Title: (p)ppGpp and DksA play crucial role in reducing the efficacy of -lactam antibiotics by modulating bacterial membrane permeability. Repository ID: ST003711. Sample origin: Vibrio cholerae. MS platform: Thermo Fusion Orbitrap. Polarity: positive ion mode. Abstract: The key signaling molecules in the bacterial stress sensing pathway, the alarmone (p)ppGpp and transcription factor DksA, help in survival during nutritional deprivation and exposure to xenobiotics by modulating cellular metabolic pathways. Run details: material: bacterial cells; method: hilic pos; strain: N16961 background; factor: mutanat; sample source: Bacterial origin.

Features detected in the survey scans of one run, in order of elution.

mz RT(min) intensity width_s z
777.8521 2.34 8.0e4 7 -
758.9199 2.34 7.1e4 7 -
258.1085 2.34 5.3e4 9 -
796.7845 2.34 5.0e4 5 -
798.7816 2.34 4.8e4 7 -
750.9316 2.34 4.6e4 7 -
794.7875 2.34 4.0e4 7 -
360.2017 2.34 3.8e4 9 -
235.1190 2.34 3.0e4 11 -
760.9170 2.34 2.7e4 5 -
800.7788 2.34 2.7e4 5 -
838.6432 2.34 2.6e4 7 -
398.1307 2.34 2.3e4 11 -
327.1068 2.34 2.2e4 25 -
738.9517 2.34 2.0e4 5 -
143.0816 2.34 1.9e4 11 -
216.1595 2.34 1.6e4 21 -
193.1084 2.34 1.0e4 12 -
72.0809 2.34 8.5e3 93 -
298.0969 2.34 8.1e3 12 -
284.2948 2.34 5.8e3 12 -
302.2075 2.37 8.7e4 14 -
137.0650 2.37 4.5e4 9 -
320.7167 2.37 3.0e4 12 -
125.0364 2.37 2.7e4 7 -
119.0605 2.37 2.3e4 7 -
342.2388 2.37 2.2e4 21 -
318.7196 2.37 2.2e4 12 -
340.1635 2.37 1.8e4 14 -
396.6467 2.37 1.5e4 40 -
307.0821 2.37 1.2e4 7 -
384.1627 2.37 1.2e4 14 -
195.1127 2.37 1.1e4 7 -
587.8602 2.37 1.0e4 9 -
477.9514 2.37 8.7e3 24 -
556.2754 2.37 7.5e3 40 -
381.2173 2.37 7.4e3 11 -
306.2428 2.37 5.8e3 11 -
260.7609 2.40 5.8e4 32 -
262.7581 2.40 5.8e4 30 -
336.6907 2.40 5.7e4 30 -
538.2436 2.40 5.3e4 9 -
437.9981 2.40 4.3e4 26 -
114.8939 2.40 4.2e4 35 -
338.6880 2.40 3.7e4 12 -
264.7554 2.40 3.1e4 30 -
244.7869 2.40 2.9e4 32 -
470.5791 2.40 2.7e4 11 -
188.9021 2.40 2.7e4 7 -
186.8282 2.40 2.3e4 16 -
468.5819 2.40 2.3e4 12 -
96.9219 2.40 2.3e4 33 -
322.7140 2.40 2.2e4 14 -
410.6233 2.40 2.2e4 11 -
394.6493 2.40 2.1e4 12 -
475.9539 2.40 2.0e4 24 -
150.0774 2.40 1.9e4 12 -
484.5559 2.40 1.8e4 28 -
422.0242 2.40 1.7e4 9 -
124.0224 2.40 1.7e4 7 -
412.6208 2.40 1.6e4 11 -
340.6854 2.40 1.6e4 18 -
188.8253 2.40 1.6e4 11 -
116.8910 2.40 1.6e4 37 -
258.2792 2.40 1.5e4 11 -
360.3625 2.40 1.4e4 7 -
116.0165 2.40 1.2e4 143 -
408.6260 2.40 1.2e4 26 -
392.6521 2.40 1.0e4 32 -
184.1809 2.40 8.3e3 16 -
170.0812 2.40 8.0e3 9 -
320.2432 2.40 7.7e3 19 -
365.0627 2.40 7.4e3 19 -
151.0965 2.40 6.4e3 9 -
107.0704 2.40 6.4e3 21 -
218.1751 2.43 4.5e4 19 -
334.6935 2.43 3.1e4 14 -
246.7841 2.43 2.9e4 14 -
285.2900 2.43 2.1e4 11 -
486.5532 2.43 2.0e4 10 -
111.0554 2.43 1.8e4 60 -
414.9240 2.43 1.8e4 23 -
580.7605 2.43 1.5e4 7 -
248.2221 2.43 1.5e4 11 -
472.5764 2.43 1.4e4 12 -
452.6079 2.43 1.4e4 9 -
309.2272 2.43 1.4e4 192 -
488.5505 2.43 1.3e4 26 -
138.0550 2.43 1.2e4 11 -
679.5117 2.43 1.2e4 11 -
248.7815 2.43 1.1e4 40 -
354.2851 2.43 1.1e4 228 -
280.0967 2.43 1.0e4 56 -
448.2542 2.43 9.2e3 33 -
214.2529 2.43 9.1e3 7 -
480.2805 2.43 8.4e3 76 -
585.8633 2.43 8.0e3 7 -
691.5102 2.43 7.1e3 12 -
474.5740 2.43 6.3e3 7 -
127.1231 2.43 6.1e3 14 -
398.7967 2.46 3.9e4 21 -
137.1397 2.46 3.2e4 12 -
432.8952 2.46 3.2e4 24 -
396.7994 2.46 2.9e4 21 -
235.1540 2.46 2.8e4 352 -
380.8255 2.46 2.8e4 21 -
592.7939 2.46 2.4e4 17 -
640.8688 2.46 2.3e4 19 -
460.2693 2.46 2.3e4 12 -
274.0814 2.46 2.0e4 19 -
532.6853 2.46 1.6e4 19 -
530.6879 2.46 1.6e4 21 -
384.8201 2.46 1.5e4 19 -
402.0214 2.46 1.3e4 24 -
303.2108 2.46 1.2e4 16 -
174.9742 2.46 1.0e4 17 -
528.6907 2.46 1.0e4 19 -
259.1289 2.46 1.0e4 11 -
434.8927 2.46 1.0e4 19 -
548.6592 2.46 9.9e3 19 -
506.8278 2.46 9.9e3 23 -
454.6051 2.46 9.1e3 24 -
578.7632 2.46 8.8e3 21 -
198.9818 2.46 8.5e3 17 -
118.1227 2.46 8.3e3 72 -
568.9337 2.46 7.6e3 16 -
175.1368 2.46 7.4e3 16 -
137.0060 2.46 6.9e3 9 -
295.0663 2.49 9.6e4 19 -
551.2501 2.49 6.9e4 7 1
358.9627 2.49 6.3e4 21 1
181.0285 2.49 6.0e4 35 -
458.9054 2.49 5.6e4 17 1
442.9314 2.49 5.4e4 19 -
136.6206 2.49 3.8e4 10 -
313.0383 2.49 3.4e4 19 -
322.8669 2.49 2.9e4 21 -
674.9675 2.49 2.8e4 21 -
324.8641 2.49 2.7e4 21 -
500.1040 2.49 2.2e4 21 -
505.0375 2.49 2.0e4 14 -
400.7942 2.49 1.9e4 19 -
676.9646 2.49 1.8e4 19 -
590.7968 2.49 1.6e4 19 -
594.7913 2.49 1.3e4 17 -
663.4538 2.49 1.3e4 33 1
175.0304 2.49 1.2e4 14 -
418.1584 2.49 1.2e4 10 -
626.8922 2.49 1.1e4 14 -
183.1128 2.49 1.1e4 17 -
181.0096 2.49 1.1e4 14 -
297.0849 2.49 9.8e3 7 -
366.8489 2.49 9.4e3 16 -
213.9547 2.49 9.3e3 9 -
534.6821 2.49 8.3e3 16 -
342.1046 2.49 7.7e3 23 -
174.8666 2.49 7.7e3 14 -
134.0635 2.49 7.2e3 56 -
624.8949 2.49 6.9e3 16 -
175.9988 2.52 9.6e4 21 -
170.0924 2.52 9.2e4 19 1
222.9769 2.52 7.5e4 7 -
137.0658 2.52 5.7e4 16 -
137.0252 2.52 4.1e4 17 -
119.0353 2.52 2.9e4 21 -
110.0350 2.52 2.6e4 21 -
136.9510 2.52 1.9e4 17 -
601.0351 2.52 1.6e4 17 -
207.0031 2.52 1.4e4 7 -
505.1836 2.52 1.3e4 24 -
296.9096 2.52 1.3e4 12 -
462.9002 2.52 1.3e4 16 -
702.9750 2.52 1.3e4 14 -
499.3378 2.52 1.3e4 10 -
199.1077 2.52 1.1e4 25 -
287.2218 2.52 1.0e4 61 -
177.9969 2.52 1.0e4 17 -
348.9962 2.52 1.0e4 12 -
160.0248 2.52 9.3e3 17 -
158.0965 2.52 8.8e3 272 -
502.2436 2.52 8.6e3 141 -
368.2415 2.52 7.8e3 42 -
232.9603 2.52 7.3e3 14 -
181.0831 2.52 7.1e3 10 -
187.1263 2.52 6.9e3 35 -
273.1672 2.52 6.9e3 16 -
356.3524 2.52 6.7e3 12 -
314.2175 2.52 6.6e3 16 -
368.9990 2.52 6.5e3 9 -
306.8688 2.55 6.6e4 7 -
140.0019 2.55 6.2e4 40 -
477.0058 2.55 4.7e4 7 -
340.9914 2.55 4.6e4 23 -
137.0264 2.55 4.0e4 21 -
308.8661 2.55 3.2e4 7 -
137.0610 2.55 2.7e4 17 -
216.2322 2.55 2.6e4 10 -
258.1700 2.55 1.7e4 30 -
333.0221 2.55 1.6e4 16 -
290.8949 2.55 1.5e4 7 -
146.0271 2.55 1.5e4 14 -
644.8638 2.55 1.1e4 16 -
203.2230 2.55 9.5e3 19 -
276.0690 2.55 9.1e3 17 -
507.0349 2.55 7.5e3 12 -
312.0436 2.58 4.6e4 19 -
234.9172 2.58 2.3e4 23 -
114.0663 2.58 2.0e4 21 -
342.9887 2.58 1.7e4 21 -
137.1409 2.58 1.6e4 17 -
165.0509 2.58 1.6e4 42 -
266.0885 2.58 1.5e4 21 -
188.0917 2.58 1.4e4 9 -
318.3156 2.58 1.4e4 9 -
215.1390 2.58 1.0e4 9 -
226.0477 2.58 9.6e3 9 -
538.0598 2.58 9.2e3 16 -
252.1806 2.58 8.4e3 79 -
436.2542 2.58 8.1e3 42 -
175.0282 2.58 7.3e3 10 -
289.2373 2.58 6.6e3 21 -
675.9708 2.58 6.2e3 14 -
331.1249 2.61 4.5e4 9 -
444.9287 2.61 3.8e4 17 -
166.9508 2.61 2.9e4 7 -
434.3125 2.61 2.6e4 9 -
608.7681 2.61 2.0e4 17 -
439.9954 2.61 1.9e4 24 -
191.0485 2.61 1.9e4 9 -
218.9433 2.61 1.2e4 21 -
468.2722 2.61 1.2e4 24 -
312.0374 2.61 1.2e4 17 -
175.0309 2.61 1.0e4 14 -
396.9189 2.61 9.4e3 19 -
250.1047 2.61 9.1e3 9 -
511.9308 2.61 8.8e3 23 -
398.6442 2.61 8.5e3 23 -
442.2566 2.61 8.2e3 28 -
250.1299 2.61 8.2e3 17 -
633.9924 2.61 8.1e3 17 -
184.1445 2.61 7.9e3 46 -
329.1726 2.61 7.5e3 12 -
334.3035 2.61 6.9e3 21 -
227.1026 2.64 4.7e4 10 -
272.1857 2.64 4.1e4 9 -
293.0472 2.64 3.7e4 26 -
382.8227 2.64 3.2e4 23 -
293.2434 2.64 2.4e4 10 -
137.0294 2.64 2.3e4 17 -
357.9687 2.64 1.8e4 21 -
414.2154 2.64 1.5e4 23 -
292.0462 2.64 1.0e4 19 -
758.2217 2.64 9.3e3 143 -
631.9952 2.64 8.6e3 17 -
678.9621 2.64 8.2e3 14 -
484.1299 2.64 7.7e3 16 -
402.9375 2.64 6.2e3 12 -
306.2640 2.64 6.0e3 19 -
123.0918 2.64 5.9e3 21 -
490.8537 2.64 5.8e3 10 -
292.0524 2.66 5.2e4 26 -
327.0936 2.66 4.6e4 10 -
311.1463 2.66 3.6e4 18 -
642.8664 2.66 2.5e4 19 -
370.1739 2.66 2.2e4 14 -
364.9817 2.66 1.2e4 18 -
649.9666 2.66 1.2e4 19 -
582.7576 2.66 1.1e4 23 -
446.9261 2.66 1.1e4 14 -
610.7655 2.66 1.0e4 16 -
109.0761 2.66 1.0e4 223 -
416.9214 2.66 9.2e3 23 -
276.2535 2.66 8.5e3 62 -
658.9934 2.66 8.3e3 19 -
513.9282 2.66 8.1e3 12 -
305.0147 2.66 7.4e3 19 -
307.0183 2.66 6.3e3 14 -
357.2403 2.66 6.2e3 21 -
244.2635 2.69 4.7e4 12 -
137.4731 2.69 3.6e4 12 -
136.6204 2.69 3.6e4 7 -
348.0915 2.69 3.2e4 26 -
427.0877 2.69 2.9e4 14 -
320.9886 2.69 2.5e4 17 -
204.0282 2.69 1.8e4 26 -
164.0567 2.69 1.6e4 19 -
514.9860 2.69 1.4e4 17 -
223.1076 2.69 1.4e4 9 -
174.3883 2.69 1.3e4 17 -
684.2031 2.69 1.1e4 39 -
660.9907 2.69 1.1e4 17 -
417.2709 2.69 1.0e4 10 -
350.1745 2.69 9.0e3 9 -
439.0015 2.69 8.7e3 14 -
366.9791 2.69 7.3e3 12 -
430.8979 2.72 3.5e4 26 -
312.3262 2.72 3.0e4 9 -
394.9211 2.72 1.5e4 12 -
158.0125 2.72 1.2e4 42 -
585.8635 2.72 7.6e3 12 -
378.9472 2.72 6.1e3 10 -
404.1426 2.75 7.2e4 19 1
450.1023 2.75 7.0e4 11 1
412.1464 2.75 4.8e4 11 -
434.1283 2.75 3.9e4 9 -
269.1014 2.75 3.5e4 23 -
290.2842 2.75 2.4e4 9 -
403.2552 2.75 1.8e4 19 -
412.3211 2.75 1.5e4 7 -
337.3142 2.75 1.0e4 42 -
322.2589 2.75 8.7e3 46 -
542.5145 2.75 7.3e3 12 -
284.3312 2.78 6.4e4 9 1
326.1476 2.78 4.1e4 9 -
253.0931 2.78 2.8e4 25 -
275.0750 2.78 2.5e4 26 -
267.1340 2.78 1.5e4 7 -
364.1037 2.78 1.1e4 12 -
215.1254 2.78 8.3e3 42 -
441.3323 2.78 7.4e3 7 -
544.5119 2.78 6.8e3 11 -
166.0724 2.81 9.2e4 21 1
246.2064 2.81 5.4e4 18 -
543.2046 2.81 4.6e4 9 -
143.1180 2.81 1.9e4 25 -
137.1074 2.81 1.1e4 19 -
635.7704 2.81 9.8e3 9 -
707.7057 2.81 8.9e3 9 -
318.2024 2.84 7.1e4 12 1
483.9108 2.84 3.5e4 12 -
485.9080 2.84 2.9e4 11 -
575.8145 2.84 2.8e4 11 -
452.9711 2.84 2.5e4 9 -
649.7469 2.84 1.4e4 11 -
320.0720 2.84 1.3e4 7 -
418.2184 2.84 1.3e4 9 -
651.7444 2.84 1.2e4 11 -
349.1969 2.84 1.1e4 9 -
647.7496 2.84 1.0e4 9 -
631.7758 2.84 9.1e3 9 -
286.3105 2.87 8.8e4 11 1
665.0757 2.87 7.8e4 5 -
409.9782 2.87 6.0e4 9 1
168.0655 2.87 5.4e4 9 -
499.8846 2.87 5.0e4 11 1
144.0656 2.87 4.8e4 9 -
649.1017 2.87 4.6e4 5 -
566.1497 2.87 2.8e4 9 -
559.8406 2.87 2.2e4 11 -
573.8172 2.87 2.2e4 11 -
557.8433 2.87 1.8e4 9 -
633.7729 2.87 1.7e4 9 -
246.0973 2.87 1.5e4 7 -
577.8119 2.87 1.4e4 9 -
356.1581 2.87 1.3e4 11 -
503.8795 2.87 1.3e4 11 -
487.9056 2.87 1.3e4 9 -
561.8378 2.87 1.2e4 7 -
126.0550 2.87 1.1e4 11 -
284.0528 2.87 9.1e3 7 -
723.6794 2.87 7.8e3 9 -
543.8667 2.87 7.7e3 7 -
302.3055 2.90 8.2e4 9 1
320.1454 2.90 3.9e4 11 -
294.1447 2.90 2.6e4 7 -
162.0584 2.90 2.2e4 7 -
379.1978 2.90 1.4e4 19 -
526.9035 2.90 1.1e4 9 -
429.9474 2.90 1.1e4 9 -
335.1580 2.90 1.0e4 11 -
781.6385 2.90 7.3e3 9 -
411.1623 2.90 6.1e3 7 -
387.1511 2.93 9.8e4 7 -
328.2231 2.93 5.5e4 19 1
392.2180 2.93 2.5e4 14 -
189.0734 2.93 1.6e4 7 -
286.0689 2.93 1.6e4 7 -
205.0474 2.93 1.5e4 7 -
838.6428 2.93 1.3e4 14 -
796.7847 2.93 1.1e4 12 -
126.0663 2.93 8.5e3 19 -
861.5696 2.93 7.7e3 12 -
378.6755 2.93 7.6e3 16 -
366.1791 2.93 6.2e3 16 -
187.1264 2.93 5.9e3 42 -
859.5708 2.93 5.9e3 11 -
171.0279 2.96 3.6e4 19 -
364.1364 2.96 3.0e4 7 -
433.2657 2.96 2.1e4 7 -
155.0540 2.96 1.7e4 7 -
363.7098 2.96 1.2e4 7 -
361.7125 2.96 8.7e3 30 -
817.7137 2.96 8.7e3 14 -
815.7167 2.96 8.6e3 14 -
304.1867 2.99 9.5e4 11 1
389.2395 2.99 5.7e4 9 -
231.1704 2.99 2.7e4 7 -
342.1427 2.99 2.1e4 9 -
215.1391 2.99 1.1e4 7 -
230.9222 3.02 9.3e4 7 -
